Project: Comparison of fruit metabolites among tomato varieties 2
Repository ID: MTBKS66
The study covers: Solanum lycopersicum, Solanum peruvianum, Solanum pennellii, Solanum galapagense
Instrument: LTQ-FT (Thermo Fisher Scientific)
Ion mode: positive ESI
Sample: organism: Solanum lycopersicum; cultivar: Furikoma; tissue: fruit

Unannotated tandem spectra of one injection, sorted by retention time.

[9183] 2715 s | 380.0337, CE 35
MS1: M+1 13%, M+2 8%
311.9031/100

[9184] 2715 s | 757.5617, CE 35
280.0810/10
365.4388/20
455.1227/28
478.4927/97
496.3914/64
497.4351/20
500.4973/65
501.5563/100
575.4658/13
576.5219/19
607.9686/53
727.6100/17
741.3860/21

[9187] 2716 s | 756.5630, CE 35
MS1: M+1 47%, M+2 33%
471.2319/16
478.4680/60
496.4232/100
500.4376/69
518.1770/15
520.8502/7
573.3371/35
575.8589/16
599.3592/22
607.7865/12
614.4977/8
615.6071/39
627.4263/45
632.9284/21
648.3842/10
737.9561/42
740.5275/7

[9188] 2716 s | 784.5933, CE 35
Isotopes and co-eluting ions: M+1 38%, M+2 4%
419.1713/16
445.4236/17
448.3867/24
469.1579/41
471.0495/16
477.3238/33
478.0474/30
502.1635/69
502.8613/56
504.0669/89
504.8708/22
520.3816/100
522.1665/50
553.5554/44
601.1881/20
601.9370/32
603.3682/30
622.8249/43
643.5543/69

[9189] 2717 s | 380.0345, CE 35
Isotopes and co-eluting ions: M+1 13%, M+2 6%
311.9635/100

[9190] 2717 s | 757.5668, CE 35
419.3306/33
459.0616/47
476.5068/14
479.2546/56
496.4562/79
497.3019/60
500.3855/100
501.2763/23
503.3459/26
575.6172/16
581.3670/20
615.3704/55
735.6810/85
740.4151/21

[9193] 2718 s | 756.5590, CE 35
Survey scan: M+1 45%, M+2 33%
478.4172/54
494.5378/17
496.3541/88
500.4020/100
518.0769/22
599.3765/26
614.3268/9
644.4288/12
738.4539/10
742.0532/12

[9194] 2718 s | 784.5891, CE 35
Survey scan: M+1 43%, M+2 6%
283.2340/3
398.3135/8
443.2148/5
445.2820/5
479.3463/23
500.3924/23
502.2836/100
504.4515/59
511.4533/11
520.6111/59
522.3137/20
531.5780/5
554.1220/20
591.7493/4
643.3967/33
671.3049/13
672.1696/4
741.3896/4

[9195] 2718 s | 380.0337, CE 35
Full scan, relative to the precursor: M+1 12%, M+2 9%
311.9105/100

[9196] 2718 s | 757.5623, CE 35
317.6550/13
419.2909/6
478.4940/82
479.4269/9
484.1482/19
496.2032/100
497.4476/58
500.1923/94
501.3371/47
501.9675/19
505.5522/21
519.0901/7
574.5678/27
616.3218/6
629.6580/22
693.6429/20
712.3095/17
735.4404/23
736.4168/14

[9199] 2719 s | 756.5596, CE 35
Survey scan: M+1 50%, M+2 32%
478.4551/100
496.3200/96
500.4165/99
518.5579/11
573.3552/12
596.3698/24
600.0374/11
614.5033/15
628.3203/14
641.0389/7
711.1968/44
737.9301/4

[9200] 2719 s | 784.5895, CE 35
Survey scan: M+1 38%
478.6856/13
500.4471/23
502.3273/100
503.4667/20
504.2831/75
520.4049/44
522.1603/76
524.3806/19
528.1539/14
554.8121/21
601.3397/48
615.4869/9
620.5882/41
622.5823/18
643.3077/87
656.4954/9
672.2431/9
680.1826/7
700.4307/8
762.2615/16

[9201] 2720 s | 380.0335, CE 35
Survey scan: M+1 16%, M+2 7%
311.9548/100

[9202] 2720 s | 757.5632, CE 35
441.0283/6
478.3331/46
479.5106/100
496.4854/66
497.4595/31
500.2580/84
501.2668/42
502.2681/6
519.1867/57
521.2751/10
573.3566/7
616.6275/50
628.7504/33
659.0310/8
735.5214/17
739.4037/11
740.3058/20
741.8177/31

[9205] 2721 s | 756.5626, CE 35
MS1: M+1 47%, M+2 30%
379.4410/8
410.2634/3
471.0739/43
473.1418/15
478.4136/83
496.2481/100
500.3259/67
502.4216/4
518.0492/3
573.2142/8
575.2953/5
594.4739/7
599.3762/45
600.0640/13
623.9218/4
626.2665/8
628.4557/13
658.4098/10
667.8340/8
693.1765/4
702.2661/16
711.7831/21
712.4391/4
738.2103/19
740.6710/4

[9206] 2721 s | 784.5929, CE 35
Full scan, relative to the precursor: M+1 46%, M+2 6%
306.1921/5
311.3798/20
319.2575/10
345.3773/5
443.2845/49
478.1735/15
500.1714/20
502.0425/81
504.4432/100
506.2710/46
520.1910/58
522.3279/34
554.0851/64
600.3713/6
607.2629/5
643.5062/40
655.4914/26
689.9632/14
755.3320/28
766.0718/12
766.7567/11

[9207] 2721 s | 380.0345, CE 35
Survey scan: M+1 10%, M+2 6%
311.9804/100

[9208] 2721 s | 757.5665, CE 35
250.1647/3
368.3759/7
440.7962/8
476.1523/7
478.3926/34
479.3710/23
496.2120/100
497.3401/6
500.1801/72
501.6068/41
502.5201/7
518.8024/16
519.5316/5
574.3043/9
684.1225/15
711.6672/26
728.9888/12
739.3326/6

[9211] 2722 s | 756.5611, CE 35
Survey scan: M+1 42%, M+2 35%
443.9019/11
455.3356/14
478.5693/36
480.5241/14
496.2904/100
500.3931/39
573.5654/15
594.9284/29
599.3000/24
644.5916/4
653.3417/15

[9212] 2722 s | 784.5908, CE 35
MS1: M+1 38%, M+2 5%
289.3080/19
377.9856/7
471.2688/8
474.0903/27
478.4777/19
500.4553/22
502.4078/59
504.3492/100
505.6558/20
506.3708/10
520.5259/33
522.4548/77
528.3953/4
550.7218/13
559.8286/52
573.3731/5
601.5960/8
758.8308/14

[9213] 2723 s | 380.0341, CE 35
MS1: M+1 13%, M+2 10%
311.9297/100

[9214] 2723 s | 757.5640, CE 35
273.2045/7
417.2511/13
478.1583/100
494.4485/11
496.3945/92
497.4723/47
500.2971/85
501.3327/27
502.1514/33
503.3728/11
517.8856/41
574.2927/5
575.6065/19
659.3066/15
679.6638/26
712.2287/11
734.9530/5

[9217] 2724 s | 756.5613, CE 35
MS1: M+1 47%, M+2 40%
419.3711/4
471.4493/10
478.3673/6
487.1885/45
496.3458/98
500.4934/100
501.5259/30
518.0924/35
573.2898/88
599.2219/36
603.5518/20
613.9260/7
623.2281/31
624.6240/15
738.3584/8

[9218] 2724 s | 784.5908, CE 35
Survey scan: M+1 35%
309.1241/5
387.4770/12
477.3064/31
500.2017/10
502.1942/83
503.4183/6
504.0773/100
505.2891/10
520.1799/32
522.3989/65
560.4111/100
573.5425/3
575.5784/7
580.2634/17
599.7207/13
601.3924/13
643.4056/70
656.4284/28
672.2382/26
686.8568/5
724.6038/6
725.7754/10
740.7772/7
766.1885/6

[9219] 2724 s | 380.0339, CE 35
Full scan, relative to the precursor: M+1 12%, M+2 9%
311.9044/100

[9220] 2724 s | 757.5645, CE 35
319.2592/6
444.1732/5
444.9521/5
445.6915/8
478.3935/43
479.1349/16
496.4138/89
497.5612/16
500.5080/100
501.4363/16
518.3499/5
541.5939/15
554.2291/21
573.4594/8
600.3215/3
630.6475/8
713.3908/20
714.1710/3
741.3755/8

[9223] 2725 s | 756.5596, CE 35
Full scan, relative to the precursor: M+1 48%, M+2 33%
329.2786/21
419.4040/15
455.2908/7
478.4241/45
496.4126/32
500.3483/100
518.5386/4
520.4930/4
564.2354/7
571.3723/3
573.2743/4
575.3784/15
599.8792/12
613.9190/14
615.6307/18
617.2989/11
628.0206/16
650.4695/3
712.3240/11
737.4484/7
740.7896/15

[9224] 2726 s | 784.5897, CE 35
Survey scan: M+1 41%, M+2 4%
343.1937/8
478.4462/5
500.4908/12
502.2255/100
504.3359/23
520.2296/72
522.4581/62
524.3456/7
536.4933/15
553.4586/42
599.4313/4
601.4227/4
643.2258/10
643.9320/11
644.8448/15
727.2988/4
737.9605/8
756.3042/8
757.4489/4
767.5904/17

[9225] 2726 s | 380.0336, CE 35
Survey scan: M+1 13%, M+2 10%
311.9370/100

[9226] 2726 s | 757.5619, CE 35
319.1620/16
335.2090/11
399.3286/5
478.3708/45
495.9567/58
497.4345/27
500.4720/100
501.3463/43
518.3956/21
573.2845/41
574.3936/69
603.3547/18
659.0871/26
668.6229/9
738.2889/20

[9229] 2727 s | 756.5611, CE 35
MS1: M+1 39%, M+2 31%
363.9990/6
472.2562/8
478.3016/31
496.4116/15
500.3155/100
518.5039/17
573.5667/16
594.3174/19
606.9033/20
739.9193/12

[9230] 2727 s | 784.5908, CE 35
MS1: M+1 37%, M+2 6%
387.2859/44
454.9325/12
478.4642/50
500.3347/31
501.7889/13
502.5926/75
503.5129/7
504.2613/100
504.9477/18
518.3242/14
520.2909/77
522.4700/32
547.9337/34
559.8692/53
575.2149/31
599.6655/9
601.6052/15
612.9626/11
617.2554/9
619.5410/14
643.3370/96
671.5142/13
683.6287/5
684.2307/20
688.3143/13
752.2326/8
763.1005/24

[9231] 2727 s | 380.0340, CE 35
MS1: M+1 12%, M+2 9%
311.9308/100

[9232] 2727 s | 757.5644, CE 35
240.0058/6
317.2831/4
419.3421/17
423.9538/22
478.4777/100
479.4030/17
487.1762/4
496.3073/92
497.2838/14
501.5227/53
518.2642/10
521.5624/6
574.3963/34
575.5502/12
585.5089/33
588.7647/18
600.5700/23
603.5654/16
607.3503/47
632.4135/11
659.5794/20

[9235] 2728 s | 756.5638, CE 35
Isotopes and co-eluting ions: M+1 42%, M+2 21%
441.3497/3
451.0882/9
455.3910/4
478.2903/58
480.1825/6
496.4836/26
500.4389/100
502.4611/4
510.0972/4
558.9925/38
573.4920/21
600.5902/4
614.3519/9
615.5996/13
616.4763/8
702.4095/5
711.5519/4
720.0475/6

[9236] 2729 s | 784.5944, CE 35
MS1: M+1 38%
387.4109/28
418.7757/5
478.3623/8
500.3502/23
501.3855/9
502.3679/100
504.4622/52
520.1715/15
522.4558/18
546.1657/17
554.1776/35
601.1545/3
643.4468/79
653.7349/22
656.3699/5
657.0220/5
671.3655/24
728.2844/14
766.9183/16

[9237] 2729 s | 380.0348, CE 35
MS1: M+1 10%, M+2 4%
311.9169/100

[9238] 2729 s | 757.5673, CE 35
251.1411/6
305.1183/17
478.4826/100
479.2599/54
496.5229/65
497.3651/40
500.6912/65
501.3365/90
502.0837/19
518.2904/42
573.6484/8
576.6700/15
602.2382/8
607.4216/26
628.5853/46
659.4616/79
680.3672/21
687.0858/10
721.5798/12
738.4531/8

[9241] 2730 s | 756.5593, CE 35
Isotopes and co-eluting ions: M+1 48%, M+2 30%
293.1999/9
456.8224/14
465.1287/13
470.8975/6
478.1958/22
478.9360/17
487.3358/5
494.3221/10
496.3181/100
500.3036/29
518.3679/11
616.2982/12
722.1539/6
727.1780/13
738.6978/12

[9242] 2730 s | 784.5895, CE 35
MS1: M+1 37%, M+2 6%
247.0963/6
269.2701/13
309.0499/9
338.3262/28
351.8909/10
375.6959/12
414.3767/16
480.2127/57
500.2413/7
502.1890/76
503.3119/50
504.2357/100
506.4378/10
516.4802/18
520.3968/57
521.5908/13
522.5685/35
553.2932/45
559.5343/72
575.3813/10
637.7011/14
643.4521/42
652.5826/14
655.0248/46
671.4539/28
698.4241/8
738.5419/12
765.7410/10

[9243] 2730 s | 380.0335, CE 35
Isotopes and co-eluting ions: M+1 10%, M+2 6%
311.9101/100

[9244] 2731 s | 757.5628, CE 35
317.2789/12
464.5574/8
468.9289/9
478.4753/35
479.3946/39
496.3621/100
497.4656/6
500.3617/83
501.3168/41
502.1547/8
519.3671/5
562.9540/2
566.4244/17
573.4009/7
575.6451/10
577.5557/11
599.6567/6
628.9130/41
659.2993/33
677.6042/2
739.5394/2
740.5323/10

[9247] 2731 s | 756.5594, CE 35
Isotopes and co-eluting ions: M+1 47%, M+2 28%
441.3216/6
471.9481/4
478.4810/68
496.5291/40
500.3834/100
502.7247/8
516.4935/12
573.3494/11
599.5757/8
600.3150/4

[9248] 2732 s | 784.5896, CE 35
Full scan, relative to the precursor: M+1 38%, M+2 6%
257.0506/11
472.9461/6
500.3076/40
502.4787/100
503.1025/3
504.3436/86
520.4274/93
522.5932/63
527.2839/13
600.7415/17
601.5031/19
611.5368/7
622.3954/27
629.3183/7
643.3197/41
655.1874/23
656.3788/23
724.2120/4
725.5077/5
740.4175/14
765.8758/27

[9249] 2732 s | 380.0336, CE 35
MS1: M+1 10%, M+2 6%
311.9647/100

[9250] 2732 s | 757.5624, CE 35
419.2320/7
444.2132/5
478.2794/31
479.2857/19
495.0425/7
496.4870/42
497.3940/27
500.5684/100
501.2495/23
504.9610/6
519.2923/3
569.8815/12
574.5389/29
594.8487/4
601.3118/3
615.2028/6
617.0404/26
628.6308/17
675.4940/4
728.2914/11

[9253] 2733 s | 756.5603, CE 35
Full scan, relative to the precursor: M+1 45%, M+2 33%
255.2538/7
387.4643/11
476.6668/30
478.4980/92
496.3129/100
500.5152/68
518.5303/8
520.4800/7
573.5563/11
593.7484/10
599.9987/24
615.7203/7
655.5098/30
675.7619/37

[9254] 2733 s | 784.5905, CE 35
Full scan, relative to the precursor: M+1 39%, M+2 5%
264.8798/4
385.3127/5
443.3796/4
477.2151/12
478.4793/5
494.3987/4
500.5944/28
501.3679/7
502.3801/80
504.3903/100
520.2138/22
522.2505/42
523.2955/3
533.8964/3
600.3911/3
605.5598/4
637.3879/5
643.5892/48
671.2393/7
698.8680/4
723.3541/8
743.5243/7
758.2969/13
767.2931/5

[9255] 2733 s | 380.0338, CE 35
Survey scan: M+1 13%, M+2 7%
311.9470/100

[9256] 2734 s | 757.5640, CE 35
319.2422/14
351.2871/5
476.5009/12
478.3578/46
479.2854/3
492.3677/9
496.5165/100
497.2480/19
497.8521/13
500.3827/97
501.3608/76
502.3514/16
504.2485/6
517.9556/6
519.7291/9
598.3396/7
600.2704/17
607.4684/43
614.3022/30
617.1584/17
673.5804/17
685.2692/14
734.8388/17

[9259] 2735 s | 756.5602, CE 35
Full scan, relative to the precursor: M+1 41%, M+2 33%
258.2904/9
331.1510/3
472.3623/32
478.2968/42
494.2928/18
496.2841/41
497.3072/8
500.3980/100
573.3067/4
581.2464/9
597.6680/9
599.5513/43
638.3073/11
